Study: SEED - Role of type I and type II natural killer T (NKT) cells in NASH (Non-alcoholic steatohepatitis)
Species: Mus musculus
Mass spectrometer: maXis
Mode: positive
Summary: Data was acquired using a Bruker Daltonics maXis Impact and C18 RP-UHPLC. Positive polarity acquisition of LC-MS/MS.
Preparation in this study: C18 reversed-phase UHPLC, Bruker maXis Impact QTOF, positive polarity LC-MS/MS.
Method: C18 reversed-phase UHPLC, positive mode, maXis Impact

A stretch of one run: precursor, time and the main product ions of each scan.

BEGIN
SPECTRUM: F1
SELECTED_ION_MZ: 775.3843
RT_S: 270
215.132 29
201.117 38
187.137 29
159.087 46
136.071 56
130.062 38
129.098 60
120.077 65
110.068 77
86.094 100
END

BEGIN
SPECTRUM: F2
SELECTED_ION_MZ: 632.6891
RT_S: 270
371.182 25
261.152 44
260.190 31
234.161 18
233.158 100
147.109 28
129.098 15
120.077 95
110.068 19
86.094 56
END

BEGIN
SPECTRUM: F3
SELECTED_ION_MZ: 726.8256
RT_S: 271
697.387 22
584.306 28
382.234 36
340.134 23
251.096 25
217.076 58
189.082 39
171.072 30
136.072 100
110.068 30
END

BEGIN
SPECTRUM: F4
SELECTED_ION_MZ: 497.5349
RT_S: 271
442.180 18
420.154 31
363.139 27
354.130 21
251.096 31
189.081 23
136.072 94
120.077 33
110.068 100
86.094 42
END

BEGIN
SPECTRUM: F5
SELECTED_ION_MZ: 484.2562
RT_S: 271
340.134 18
251.094 12
233.160 17
147.109 17
136.072 31
130.084 11
121.080 10
120.077 100
110.067 30
86.094 33
END

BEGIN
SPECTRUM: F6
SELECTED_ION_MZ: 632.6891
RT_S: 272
371.182 24
261.152 44
260.189 29
234.162 18
233.158 100
147.109 31
130.082 15
120.077 98
110.068 23
86.094 59
END

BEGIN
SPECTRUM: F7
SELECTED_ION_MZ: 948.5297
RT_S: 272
948.532 100
374.234 7
371.180 7
261.152 19
260.189 19
233.158 14
147.109 10
129.099 6
120.077 9
86.094 11
END

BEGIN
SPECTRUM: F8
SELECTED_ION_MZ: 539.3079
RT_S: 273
280.162 5
279.163 37
262.154 8
261.153 51
234.161 19
233.159 100
199.174 6
166.081 12
120.077 66
86.094 55
END

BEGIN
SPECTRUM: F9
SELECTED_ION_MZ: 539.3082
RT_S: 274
280.165 8
279.162 21
261.152 43
234.161 19
233.158 100
199.174 10
166.082 13
121.080 8
120.077 68
86.093 53
END

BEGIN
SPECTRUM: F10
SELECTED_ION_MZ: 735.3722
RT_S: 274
457.216 20
429.223 10
345.137 16
344.135 100
279.163 14
233.157 6
229.111 38
201.118 41
120.077 14
86.094 10
END

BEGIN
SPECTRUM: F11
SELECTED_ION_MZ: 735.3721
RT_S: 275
457.216 16
429.221 9
345.139 15
344.136 100
279.162 11
229.112 35
201.118 42
120.077 14
110.068 9
86.093 13
END

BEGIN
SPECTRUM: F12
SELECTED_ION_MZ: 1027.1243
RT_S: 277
262.112 26
244.160 25
234.116 30
182.076 17
159.087 18
136.072 64
129.098 37
120.077 100
110.068 61
86.094 62
END

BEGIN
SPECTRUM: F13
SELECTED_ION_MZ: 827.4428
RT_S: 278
234.117 22
215.133 18
201.118 22
159.088 36
136.072 64
129.098 60
120.077 100
110.068 59
102.052 20
86.094 72
END

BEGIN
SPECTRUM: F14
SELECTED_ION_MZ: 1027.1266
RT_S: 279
262.109 21
244.157 22
244.085 15
234.117 30
217.075 20
136.072 62
129.099 31
120.077 100
110.068 40
86.094 51
END

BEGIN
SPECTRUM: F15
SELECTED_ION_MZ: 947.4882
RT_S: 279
588.289 37
262.112 21
244.158 20
234.117 36
233.156 19
136.072 82
129.098 48
120.077 100
110.068 50
86.094 53
END

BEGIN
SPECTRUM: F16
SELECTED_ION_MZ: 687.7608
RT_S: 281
685.330 25
341.209 40
228.126 45
215.132 30
159.089 28
143.078 24
129.099 48
120.078 31
110.068 100
86.094 61
END

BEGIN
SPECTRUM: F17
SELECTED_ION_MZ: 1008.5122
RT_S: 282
262.112 19
237.119 23
234.117 39
215.134 19
204.081 33
136.071 52
129.098 39
120.078 100
110.068 52
86.094 44
END

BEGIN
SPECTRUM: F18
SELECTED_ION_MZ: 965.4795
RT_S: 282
262.111 19
244.158 19
244.085 18
237.118 19
234.119 31
136.072 74
129.098 40
120.077 100
110.068 40
86.094 52
END

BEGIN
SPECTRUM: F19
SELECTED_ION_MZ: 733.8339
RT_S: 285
598.322 25
396.250 31
340.134 24
279.090 22
251.096 27
217.076 60
189.081 36
171.072 26
136.072 100
110.067 29
END

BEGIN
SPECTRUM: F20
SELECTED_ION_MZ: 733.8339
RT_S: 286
598.322 21
453.216 21
396.251 29
340.135 26
251.096 27
217.076 55
189.082 38
171.072 27
136.072 100
110.068 33
END

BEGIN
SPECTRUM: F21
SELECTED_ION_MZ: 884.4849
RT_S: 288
712.869 59
712.364 89
703.859 53
703.359 81
261.153 100
233.159 86
231.165 78
136.072 47
120.077 70
86.094 76
END

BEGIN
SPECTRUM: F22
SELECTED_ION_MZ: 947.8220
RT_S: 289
947.828 100
260.189 17
237.124 12
215.135 11
147.108 18
136.072 40
129.098 24
120.078 52
110.067 33
86.094 47
END

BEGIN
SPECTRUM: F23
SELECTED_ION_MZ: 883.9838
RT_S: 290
703.360 26
233.160 26
201.119 22
159.089 31
136.072 75
129.099 40
120.077 100
110.068 50
86.094 74
84.043 23
END

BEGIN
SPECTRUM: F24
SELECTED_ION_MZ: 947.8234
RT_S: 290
947.836 69
244.087 27
215.135 22
159.087 27
147.109 21
136.072 79
129.099 50
120.077 100
110.068 42
86.094 62
END

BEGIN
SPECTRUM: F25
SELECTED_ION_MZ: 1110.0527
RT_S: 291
262.110 30
237.119 20
234.118 79
217.090 18
136.072 35
129.098 50
120.077 100
110.068 55
86.094 49
84.078 21
END

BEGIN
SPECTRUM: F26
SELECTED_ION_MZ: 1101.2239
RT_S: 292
262.112 31
234.117 77
217.092 18
175.082 15
159.085 16
136.072 37
129.099 47
120.077 100
110.068 46
86.094 43
END

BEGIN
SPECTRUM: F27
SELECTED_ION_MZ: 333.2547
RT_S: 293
279.225 86
261.213 59
149.128 45
147.112 40
135.113 71
121.098 43
109.098 95
107.083 43
95.083 100
81.068 49
END

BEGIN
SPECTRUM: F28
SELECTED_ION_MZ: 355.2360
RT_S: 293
355.236 100
353.219 6
287.054 2
END

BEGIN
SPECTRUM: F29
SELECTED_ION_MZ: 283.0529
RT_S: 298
283.053 95
255.056 6
254.049 8
253.043 66
227.060 6
226.053 16
225.048 100
197.055 31
183.040 8
169.060 14
END

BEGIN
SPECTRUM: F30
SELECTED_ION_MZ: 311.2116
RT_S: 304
311.212 100
309.162 11
298.038 11
293.188 10
255.060 5
198.012 8
179.999 11
142.156 17
109.098 7
END

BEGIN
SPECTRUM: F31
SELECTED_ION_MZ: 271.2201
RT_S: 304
269.074 100
254.050 30
253.043 17
237.049 20
226.056 29
225.049 8
213.086 23
198.062 8
197.055 15
181.060 6
END

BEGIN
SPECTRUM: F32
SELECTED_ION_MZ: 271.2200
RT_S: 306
269.074 100
254.051 27
253.041 17
237.048 19
226.057 31
213.085 20
198.062 13
197.055 21
137.021 8
118.037 8
END

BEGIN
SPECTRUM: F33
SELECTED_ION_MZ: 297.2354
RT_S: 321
269.040 27
135.114 25
121.098 43
109.099 35
107.083 24
95.083 100
93.067 25
91.051 23
81.068 70
79.053 24
END

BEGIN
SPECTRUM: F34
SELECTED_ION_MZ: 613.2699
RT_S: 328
591.275 6
498.281 9
480.266 24
478.250 15
464.255 8
463.258 37
462.255 100
338.245 6
337.244 26
208.059 7
END

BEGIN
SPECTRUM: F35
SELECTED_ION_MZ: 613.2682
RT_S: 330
498.278 13
481.269 11
480.268 28
478.249 10
464.256 7
463.260 40
462.257 100
338.247 8
337.246 31
319.233 9
END

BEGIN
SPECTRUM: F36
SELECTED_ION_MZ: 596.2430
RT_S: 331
480.266 9
463.260 32
462.257 100
338.251 10
337.246 46
319.237 11
227.138 10
209.129 8
208.060 16
126.019 19
END

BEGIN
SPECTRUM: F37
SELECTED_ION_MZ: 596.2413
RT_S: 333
480.266 7
463.261 33
462.257 100
338.250 14
337.245 41
319.234 13
227.137 9
213.160 6
208.060 12
126.018 15
END

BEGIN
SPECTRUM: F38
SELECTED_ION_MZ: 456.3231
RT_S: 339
456.321 100
379.237 9
277.212 29
175.144 10
173.131 9
147.114 14
135.115 16
133.098 12
121.099 11
85.028 29
END

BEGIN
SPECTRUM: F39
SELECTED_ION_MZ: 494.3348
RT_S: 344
494.337 100
462.262 13
435.267 22
337.250 11
334.238 21
333.237 60
305.243 12
144.100 11
123.040 49
85.026 31
END

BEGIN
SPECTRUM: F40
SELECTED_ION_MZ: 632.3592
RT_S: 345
554.235 12
538.250 9
537.227 31
536.225 100
520.259 37
502.242 14
484.238 18
395.248 15
233.161 9
120.077 12
END

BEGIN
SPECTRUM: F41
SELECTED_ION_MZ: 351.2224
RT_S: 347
335.183 71
323.182 32
261.218 32
231.086 100
213.076 52
179.140 60
135.113 32
121.098 39
109.097 63
95.084 70
END

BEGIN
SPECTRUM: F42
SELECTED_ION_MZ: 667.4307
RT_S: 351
373.206 3
372.206 19
371.202 89
355.197 3
354.196 21
353.192 100
335.182 8
231.086 3
END

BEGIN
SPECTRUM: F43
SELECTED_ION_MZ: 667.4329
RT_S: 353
373.208 3
372.206 23
371.203 97
355.198 3
354.196 24
353.193 100
337.227 2
335.183 8
231.088 3
END

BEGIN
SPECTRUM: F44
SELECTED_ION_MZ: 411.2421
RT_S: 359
411.244 100
409.161 2
356.262 3
355.255 5
327.269 2
310.254 2
309.250 5
145.099 2
84.079 2
END

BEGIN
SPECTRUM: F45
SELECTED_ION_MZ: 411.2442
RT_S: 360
411.242 100
393.365 4
370.873 4
356.255 4
161.130 5
119.082 5
END

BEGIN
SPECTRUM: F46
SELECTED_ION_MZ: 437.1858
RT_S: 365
437.186 100
435.326 54
376.278 7
201.161 7
175.116 13
159.114 7
158.090 14
147.115 7
145.099 8
116.069 7
END

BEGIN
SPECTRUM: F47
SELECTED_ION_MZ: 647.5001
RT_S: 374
536.235 5
298.240 7
297.238 29
280.232 24
279.228 100
261.218 17
243.207 6
121.098 5
109.098 6
95.084 7
END

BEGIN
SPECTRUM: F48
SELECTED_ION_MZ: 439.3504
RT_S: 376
205.192 54
203.177 87
201.160 88
189.161 100
149.130 73
135.114 51
133.099 40
121.099 44
109.099 46
95.084 47
END

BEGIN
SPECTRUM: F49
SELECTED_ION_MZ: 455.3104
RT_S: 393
201.162 21
187.146 20
173.130 20
161.130 31
159.114 26
135.116 27
133.099 25
123.078 100
111.079 45
95.084 21
END

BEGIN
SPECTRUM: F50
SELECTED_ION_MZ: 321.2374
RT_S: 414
319.191 100
147.116 19
119.084 21
109.102 19
95.084 35
END

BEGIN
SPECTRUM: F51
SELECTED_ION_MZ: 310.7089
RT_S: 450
249.169 28
240.164 100
231.159 65
222.153 11
175.148 10
135.116 17
121.101 10
109.101 13
107.085 16
97.991 15
END

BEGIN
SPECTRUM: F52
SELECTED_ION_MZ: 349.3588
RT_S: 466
349.359 100
347.342 74
150.116 3
END

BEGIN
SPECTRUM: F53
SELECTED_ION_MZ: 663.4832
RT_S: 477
663.483 100
661.487 1
661.417 3
371.172 3
369.163 3
368.165 2
349.236 9
348.287 2
338.237 1
337.237 4
END

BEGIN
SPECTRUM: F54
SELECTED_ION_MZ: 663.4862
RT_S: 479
663.486 100
661.476 6
661.423 11
542.260 6
387.173 6
371.174 9
369.165 11
368.176 5
350.239 5
337.235 6
END

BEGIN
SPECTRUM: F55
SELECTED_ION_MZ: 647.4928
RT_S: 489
647.490 47
373.219 2
367.197 3
339.247 4
338.242 31
337.238 100
334.248 9
333.242 31
319.227 14
END

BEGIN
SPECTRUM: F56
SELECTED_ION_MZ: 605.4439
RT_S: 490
605.445 100
603.411 31
591.271 7
531.239 6
367.198 6
336.226 7
335.223 25
323.261 5
317.203 7
293.209 9
END

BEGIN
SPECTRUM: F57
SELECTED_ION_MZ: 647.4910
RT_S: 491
647.494 37
343.199 10
338.240 22
337.238 100
337.187 4
337.154 3
334.249 7
333.244 29
320.225 3
319.226 8
END

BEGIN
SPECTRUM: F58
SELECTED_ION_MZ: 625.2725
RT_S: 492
625.273 11
623.489 8
623.036 23
622.034 100
565.247 4
558.020 4
540.008 10
538.265 5
477.992 5
475.995 4
END

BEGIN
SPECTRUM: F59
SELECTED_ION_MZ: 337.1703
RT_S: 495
199.029 29
199.001 27
189.007 100
185.012 33
183.032 28
174.992 60
169.015 28
157.018 27
140.985 33
131.000 41
END

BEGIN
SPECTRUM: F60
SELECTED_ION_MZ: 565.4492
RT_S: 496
565.449 100
563.431 1
563.271 1
296.228 1
295.227 11
294.214 2
293.211 14
END
